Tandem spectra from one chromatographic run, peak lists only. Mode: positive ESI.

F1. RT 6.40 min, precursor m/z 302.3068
TOP: m/z 302.3041
MID: m/z 284.2935
LOW: m/z 88.0761	106.0879	285.2957

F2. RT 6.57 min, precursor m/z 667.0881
TOP: m/z 622.0283
HIGH: m/z 361.2745
MID: m/z 362.2774	623.0333
LOW: m/z 188.0925	220.0386	621.9189	624.0353

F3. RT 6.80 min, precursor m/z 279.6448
TOP: m/z 184.0740
HIGH: m/z 104.1071	125.0011	216.9801
MID: m/z 131.0032	139.0311	149.0139	172.9544	198.9673	228.9794

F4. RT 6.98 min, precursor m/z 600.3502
TOP: m/z 516.3060
HIGH: m/z 188.0908
MID: m/z 122.0603	140.0698	152.0727	220.0368	276.0616	517.3091	546.3130
LOW: m/z 518.3220

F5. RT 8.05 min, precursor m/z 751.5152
TOP: m/z 751.5184
HIGH: m/z 184.0733
MID: m/z 361.2717
LOW: m/z 133.0842	247.2046	362.2785	392.2927	466.3322

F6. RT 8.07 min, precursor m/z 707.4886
TOP: m/z 707.4915
LOW: m/z 184.0726	247.2048	291.2256

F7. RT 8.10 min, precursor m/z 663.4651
TOP: m/z 663.4670
MID: m/z 622.0309
LOW: m/z 184.0736	291.2321

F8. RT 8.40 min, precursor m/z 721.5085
TOP: m/z 184.0734	721.5065
LOW: m/z 125.0001	185.0784	186.0771	577.5223

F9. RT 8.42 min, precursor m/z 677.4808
TOP: m/z 677.4810
MID: m/z 184.0731

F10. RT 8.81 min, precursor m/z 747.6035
TOP: m/z 184.0735
MID: m/z 185.0767	603.5346	604.5373
LOW: m/z 124.9997	186.0791	605.5404	744.5812	747.6063

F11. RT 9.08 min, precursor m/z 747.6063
TOP: m/z 184.0735
MID: m/z 185.0764	603.5350
LOW: m/z 125.0006	186.0772	604.5377	605.5406	744.5815	747.6081

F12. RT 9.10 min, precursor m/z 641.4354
TOP: m/z 641.4334
LOW: m/z 184.0778

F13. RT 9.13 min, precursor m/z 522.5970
TOP: m/z 522.5978
LOW: m/z 184.0738	270.3132	381.3332

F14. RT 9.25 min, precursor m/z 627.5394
TOP: m/z 624.0336
MID: m/z 341.3037	542.0088	625.0366	627.5320
LOW: m/z 109.0996	560.0247	603.4244	624.3795

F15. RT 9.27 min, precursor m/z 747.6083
TOP: m/z 184.0733
MID: m/z 185.0767	603.5350
LOW: m/z 186.0778	604.5383	744.5795	747.6114

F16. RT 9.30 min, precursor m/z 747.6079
TOP: m/z 184.0732
MID: m/z 185.0765	603.5347
LOW: m/z 186.0786	604.5383	605.5424	744.5798	747.6118

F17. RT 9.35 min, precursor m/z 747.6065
TOP: m/z 184.0735
MID: m/z 185.0765	603.5350
LOW: m/z 125.0004	186.0777	604.5381	605.5430	744.5817

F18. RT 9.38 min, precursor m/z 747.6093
TOP: m/z 184.0734
MID: m/z 185.0769	603.5340
LOW: m/z 186.0771	604.5378	605.5417	744.5798	747.6058

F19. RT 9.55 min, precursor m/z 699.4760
TOP: m/z 339.2894
HIGH: m/z 313.2749	699.4717
MID: m/z 121.1024	340.2922	384.3268	401.3569	561.5256	665.5919
LOW: m/z 184.0701

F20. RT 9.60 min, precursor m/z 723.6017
TOP: m/z 184.0732	723.6014
LOW: m/z 185.0765	337.2764	339.2891	720.5858	721.5917

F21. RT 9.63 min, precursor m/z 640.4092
TOP: m/z 640.4092
LOW: m/z 283.2652	533.3646	617.4079	617.9046	618.4083

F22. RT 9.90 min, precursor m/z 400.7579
TOP: m/z 184.0737
HIGH: m/z 264.2682
MID: m/z 125.0000
LOW: m/z 86.0969	189.0047	201.0110	203.0136	250.2543	265.2714	354.3711

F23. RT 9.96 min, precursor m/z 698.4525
TOP: m/z 184.0735
HIGH: m/z 698.4498
LOW: m/z 185.0768	313.2719	337.2743	339.2874	675.4443	675.9457

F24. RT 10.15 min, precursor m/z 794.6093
TOP: m/z 184.0731
MID: m/z 655.5645	733.5172	792.5876
LOW: m/z 146.9812	185.0776	606.5506	656.5685	734.5194	794.6022

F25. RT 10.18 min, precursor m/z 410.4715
TOP: m/z 410.4725
MID: m/z 184.0741
LOW: m/z 86.0974	163.0237	174.9899	189.0075	264.2664	265.2744

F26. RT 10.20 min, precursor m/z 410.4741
TOP: m/z 410.4727
MID: m/z 184.0742
LOW: m/z 124.9986	184.0494	185.0765	186.2244	189.0077	264.2704

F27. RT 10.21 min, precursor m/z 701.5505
TOP: m/z 184.0733
HIGH: m/z 563.5404
MID: m/z 313.2737	339.2914	564.5444	698.4458	698.9500
LOW: m/z 97.1023	282.2797	699.4627

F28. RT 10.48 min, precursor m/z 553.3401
TOP: m/z 497.2790	550.6301
HIGH: m/z 498.2826	551.3568	551.6343
MID: m/z 441.2159
LOW: m/z 494.5685	499.2859

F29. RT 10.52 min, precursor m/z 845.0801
TOP: m/z 845.0809
MID: m/z 184.0742
LOW: m/z 117.0948	146.9825	175.1328	679.4545	783.5714	842.6613	843.5054	843.5613

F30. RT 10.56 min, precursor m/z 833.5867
TOP: m/z 830.0595
HIGH: m/z 184.0734	829.5611	830.5571
MID: m/z 831.0583	831.5664
LOW: m/z 117.0916	175.1349	447.2964	505.3345

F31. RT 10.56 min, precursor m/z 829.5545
TOP: m/z 829.5560
HIGH: m/z 184.0732
LOW: m/z 87.0437	157.1031	185.0796	233.1751	447.2895	505.3342	621.4151	737.5014

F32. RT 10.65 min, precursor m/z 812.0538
TOP: m/z 184.0737
MID: m/z 146.9807
LOW: m/z 86.0982	185.0749	207.9984	605.5436	627.5292	629.5411	751.5259	752.5279

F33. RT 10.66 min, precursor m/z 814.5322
TOP: m/z 184.0736
HIGH: m/z 814.5313
LOW: m/z 86.0970	146.9834	185.0772	629.5510	752.5223	810.5929	811.5986	812.6095

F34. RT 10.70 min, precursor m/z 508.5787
TOP: m/z 508.5837
LOW: m/z 492.5504	506.5286	506.5605

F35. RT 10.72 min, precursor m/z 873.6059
TOP: m/z 873.5999
MID: m/z 184.0733
LOW: m/z 175.1343	185.0768	244.1652	447.2884	505.3346	575.5058	577.5264	679.4717

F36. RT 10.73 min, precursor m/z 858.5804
TOP: m/z 858.5778
MID: m/z 184.0748
LOW: m/z 283.9978	305.9771	447.2949	505.3380	577.5190	621.4220	679.4607	737.4966

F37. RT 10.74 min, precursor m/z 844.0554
TOP: m/z 844.0560
LOW: m/z 87.0447	184.0736	417.2451	475.2887	533.3349	591.3751	649.4103	765.4943	782.5650

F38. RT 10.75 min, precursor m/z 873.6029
TOP: m/z 873.6008
MID: m/z 184.0742
LOW: m/z 157.1293	186.1228	447.2892	563.3728	575.5052	603.5353	621.4219	679.4591

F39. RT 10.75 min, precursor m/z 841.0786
TOP: m/z 184.0725
HIGH: m/z 475.2860	533.3286	820.5529
MID: m/z 200.1204	591.3724	649.4116	707.4559	765.4957	821.0546

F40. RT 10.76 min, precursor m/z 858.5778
TOP: m/z 858.5807
LOW: m/z 175.1350	184.0734	200.1228	233.1767	305.9832	447.2959	505.3319	621.4142	679.4563

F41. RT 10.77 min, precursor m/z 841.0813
TOP: m/z 184.0733
HIGH: m/z 475.2919	533.3321	782.5677	821.0528
MID: m/z 87.0443	200.1209	591.3702	707.4570	820.5493

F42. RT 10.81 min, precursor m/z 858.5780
TOP: m/z 858.5782
MID: m/z 184.0737
LOW: m/z 283.9923	305.9809	389.2491	447.2875	505.3403	577.5196	583.5078	856.4938

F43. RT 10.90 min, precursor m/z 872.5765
TOP: m/z 872.5761
LOW: m/z 184.0748	200.1192	475.2869	533.3336	591.3748	649.4097	707.4565	765.4923	823.5439

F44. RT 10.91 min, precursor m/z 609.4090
TOP: m/z 609.4126
LOW: m/z 280.2651	282.2790	310.3114	607.4261	607.5090

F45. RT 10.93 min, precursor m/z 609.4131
TOP: m/z 609.4147
LOW: m/z 297.2853	310.3088	607.5322

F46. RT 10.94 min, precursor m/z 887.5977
TOP: m/z 887.5978
LOW: m/z 184.0704	279.2696	475.2834	505.3409	562.2915	583.5081	584.5027	737.4979	795.5443

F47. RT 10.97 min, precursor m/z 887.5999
TOP: m/z 887.5969
LOW: m/z 117.0916	157.1106	175.1323	184.0747	188.0912	475.2883	583.5123	795.5551	884.4904

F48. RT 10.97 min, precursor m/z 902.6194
TOP: m/z 902.6208
LOW: m/z 117.0915	184.0750	505.3392	601.5203	621.4226	815.0520	873.0754	900.7721

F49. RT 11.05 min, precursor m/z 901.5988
TOP: m/z 901.5963
LOW: m/z 87.0465	533.3359	591.3776	601.5206	649.4283	707.4515	765.4968	898.7501	899.6165

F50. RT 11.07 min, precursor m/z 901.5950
TOP: m/z 901.5975
LOW: m/z 87.0445	203.1281	417.2574	475.2876	533.3239	591.3692	649.4119	707.4546	823.5439

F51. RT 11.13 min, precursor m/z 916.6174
TOP: m/z 916.6196
LOW: m/z 117.0898	505.3354	533.3303	563.3672	707.4490	737.5080

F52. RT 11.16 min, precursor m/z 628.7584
TOP: m/z 628.7574
LOW: m/z 585.5419	625.3089	625.3835

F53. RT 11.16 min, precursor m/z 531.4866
TOP: m/z 531.4847
LOW: m/z 531.3752	531.5682

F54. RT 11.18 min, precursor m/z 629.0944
TOP: m/z 629.0929
LOW: m/z 117.0890	389.2493	438.2794	563.3720	612.7488

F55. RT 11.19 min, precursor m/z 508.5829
TOP: m/z 508.5813
MID: m/z 254.2496
LOW: m/z 282.2793	493.5557

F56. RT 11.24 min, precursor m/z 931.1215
TOP: m/z 931.1207
LOW: m/z 87.0450	157.1254	475.2904	591.3818	649.4207	707.4553	765.4930	928.1399	928.6481

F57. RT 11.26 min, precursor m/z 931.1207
TOP: m/z 931.1193
LOW: m/z 475.2891	476.2899	533.3333	591.3650	649.4084	707.4594	765.4916	928.1442	928.6416

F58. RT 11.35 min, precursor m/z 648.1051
TOP: m/z 264.2693	648.1067
MID: m/z 282.2752
LOW: m/z 252.2663	265.2722	632.6358

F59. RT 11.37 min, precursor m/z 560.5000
TOP: m/z 560.5002
MID: m/z 559.3849	559.5211
LOW: m/z 560.3787

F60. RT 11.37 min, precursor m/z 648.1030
TOP: m/z 648.1047
HIGH: m/z 264.2694
MID: m/z 265.2706	282.2796
LOW: m/z 252.2671	389.2481	614.6317	632.6369	645.4298

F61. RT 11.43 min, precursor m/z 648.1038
TOP: m/z 648.1024
HIGH: m/z 264.2686
LOW: m/z 252.2696	265.2733	282.2801	283.2810	621.4180	632.0901	632.4288	632.6448

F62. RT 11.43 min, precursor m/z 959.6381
TOP: m/z 959.6381
LOW: m/z 87.0460	417.2521	533.3313	591.3719	707.4526	765.5002	823.5397	957.1653	957.6562

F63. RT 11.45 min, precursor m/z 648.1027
TOP: m/z 648.1020
HIGH: m/z 264.2682
LOW: m/z 252.2692	265.2692	282.2809	283.2817	389.2529	632.0735	632.4266	632.6299

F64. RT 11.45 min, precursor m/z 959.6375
TOP: m/z 959.6368
LOW: m/z 417.2462	475.2853	533.3304	591.3771	649.4130	707.4534	765.5101	823.5389	957.1546

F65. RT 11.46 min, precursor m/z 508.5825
TOP: m/z 508.5828
LOW: m/z 507.3254	508.3436

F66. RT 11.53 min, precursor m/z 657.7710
TOP: m/z 657.7745
LOW: m/z 642.4494

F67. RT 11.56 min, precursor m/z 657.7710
TOP: m/z 657.7732
LOW: m/z 642.4390	654.4086

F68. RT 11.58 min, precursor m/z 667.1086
TOP: m/z 667.1044
LOW: m/z 311.2967	651.4432

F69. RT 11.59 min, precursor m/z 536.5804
TOP: m/z 536.5775
LOW: m/z 280.2639	282.2763	285.2968	299.2989	533.3666	534.5710

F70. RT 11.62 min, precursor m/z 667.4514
TOP: m/z 667.4458
LOW: m/z 417.2526	475.2917	651.4363	651.7663	652.0956

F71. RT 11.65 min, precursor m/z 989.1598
TOP: m/z 989.1608
LOW: m/z 649.4157	650.4188	707.4431	986.1780	986.6845

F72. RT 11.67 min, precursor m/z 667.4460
TOP: m/z 667.4462
LOW: m/z 438.2906	481.3059	646.9290	649.4158	651.4243	651.7669	652.1044	652.4332

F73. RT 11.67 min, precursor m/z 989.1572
TOP: m/z 989.1605
LOW: m/z 229.1393	475.2922	679.4667	707.4565	708.4657	986.1846	986.6351	987.1660

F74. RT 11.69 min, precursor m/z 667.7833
TOP: m/z 667.7877
LOW: m/z 200.1184	351.2251	496.3385	591.3641	621.4204	651.4318	651.7662	652.1107	665.5434

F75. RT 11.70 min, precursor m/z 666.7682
TOP: m/z 666.7694
LOW: m/z 452.2854	563.3749	632.0912	651.4316	651.7654	652.0958	652.4370

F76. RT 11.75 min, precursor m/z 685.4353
TOP: m/z 685.4363
LOW: m/z 683.4261

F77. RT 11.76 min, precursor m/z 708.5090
TOP: m/z 551.3284	607.3909	663.4523
HIGH: m/z 495.2658	608.3967	664.4577
MID: m/z 496.2668	552.3278	708.5162
LOW: m/z 609.3978

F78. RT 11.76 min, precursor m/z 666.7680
TOP: m/z 495.2653	666.7704
HIGH: m/z 439.2067	496.2700	551.3271	552.3336	608.3948
MID: m/z 440.2043	607.3900	663.4554

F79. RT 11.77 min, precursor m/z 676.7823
TOP: m/z 676.7852
HIGH: m/z 495.2672	551.3282	607.3897	663.4517
MID: m/z 552.3310	608.3949	664.4629
LOW: m/z 439.2101	661.4476

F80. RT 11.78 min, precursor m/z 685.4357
TOP: m/z 685.4354

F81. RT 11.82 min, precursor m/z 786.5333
TOP: m/z 124.0871
HIGH: m/z 125.0833	184.0738
MID: m/z 123.0905	551.3263	607.3906	663.4526
LOW: m/z 146.9803	495.2631	783.5693

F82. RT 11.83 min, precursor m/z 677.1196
TOP: m/z 677.1176
MID: m/z 495.2699	551.3318	607.3930	661.4495
LOW: m/z 496.2741	552.3320	608.3926	661.7789	663.4545

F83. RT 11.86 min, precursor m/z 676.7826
TOP: m/z 676.7851
LOW: m/z 447.2824	495.2780	551.3154	661.4423	662.1274

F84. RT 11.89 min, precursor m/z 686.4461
TOP: m/z 686.4495
LOW: m/z 423.2748	452.2811	533.3293	539.3512	670.7850	671.1212	671.4526	671.7885	683.4302

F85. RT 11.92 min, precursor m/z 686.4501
TOP: m/z 686.4509
LOW: m/z 475.2861	481.3095	534.3317	591.3679	670.7925	671.1124	671.4454	683.4208	684.4634

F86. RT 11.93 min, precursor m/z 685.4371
TOP: m/z 685.4330
LOW: m/z 87.0452	452.2892	533.3233	539.3444	615.4799	670.7819	671.1237	671.4523	683.4274

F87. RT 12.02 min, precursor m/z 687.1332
TOP: m/z 687.1347
HIGH: m/z 685.4368
LOW: m/z 409.2678	467.3099	496.3225	616.5075	670.7883	671.4567	683.4286

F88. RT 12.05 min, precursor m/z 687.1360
TOP: m/z 687.1334
HIGH: m/z 685.4331
LOW: m/z 117.0911	438.2867	615.4910	616.4997

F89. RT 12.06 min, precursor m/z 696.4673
TOP: m/z 696.4645
LOW: m/z 680.7950	693.4692

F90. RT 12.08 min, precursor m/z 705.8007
TOP: m/z 705.7993
LOW: m/z 533.3267	687.1284	690.1213	690.4717

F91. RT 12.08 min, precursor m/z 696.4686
TOP: m/z 696.4672
LOW: m/z 409.2652

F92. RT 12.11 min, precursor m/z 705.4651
TOP: m/z 705.4625
LOW: m/z 394.2422	423.7662	510.8193	641.5115	687.8042	690.1255	690.4634	690.7997

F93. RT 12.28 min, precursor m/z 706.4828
TOP: m/z 706.4799
LOW: m/z 704.6622

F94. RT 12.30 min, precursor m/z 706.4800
TOP: m/z 706.4824
LOW: m/z 380.2477	690.4784

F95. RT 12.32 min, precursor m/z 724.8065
TOP: m/z 724.8155
LOW: m/z 685.4350	686.4419	706.4816	709.8176

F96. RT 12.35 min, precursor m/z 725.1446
TOP: m/z 725.1458
LOW: m/z 481.3062	685.4410	686.4344	706.4872	709.4912	709.8024	710.1381

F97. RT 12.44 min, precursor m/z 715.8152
TOP: m/z 715.8161
MID: m/z 712.4298	713.4413
LOW: m/z 713.3699	713.9680

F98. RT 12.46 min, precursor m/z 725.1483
TOP: m/z 725.1457
LOW: m/z 423.2697	452.2879	685.4337	694.4789	706.4858	709.4783	709.8094	710.1508	723.5997

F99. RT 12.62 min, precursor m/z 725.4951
TOP: m/z 725.4920
MID: m/z 685.4363
LOW: m/z 135.0019	175.1332	704.4650

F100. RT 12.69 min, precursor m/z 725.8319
TOP: m/z 725.8315
MID: m/z 685.4391
LOW: m/z 686.4545

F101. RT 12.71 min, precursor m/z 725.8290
TOP: m/z 725.8298
MID: m/z 685.4379

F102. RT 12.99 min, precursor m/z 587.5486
TOP: m/z 587.5497
LOW: m/z 585.4305

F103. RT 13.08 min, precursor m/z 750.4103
TOP: m/z 709.3799
HIGH: m/z 710.3856	711.3815
MID: m/z 712.3843
LOW: m/z 184.0751	363.2886	606.5474

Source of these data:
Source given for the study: food metagenome
MS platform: maXis
This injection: material: pork 11; method: dilution 5x
Study: GFOP - subsets - Qemistree
MassIVE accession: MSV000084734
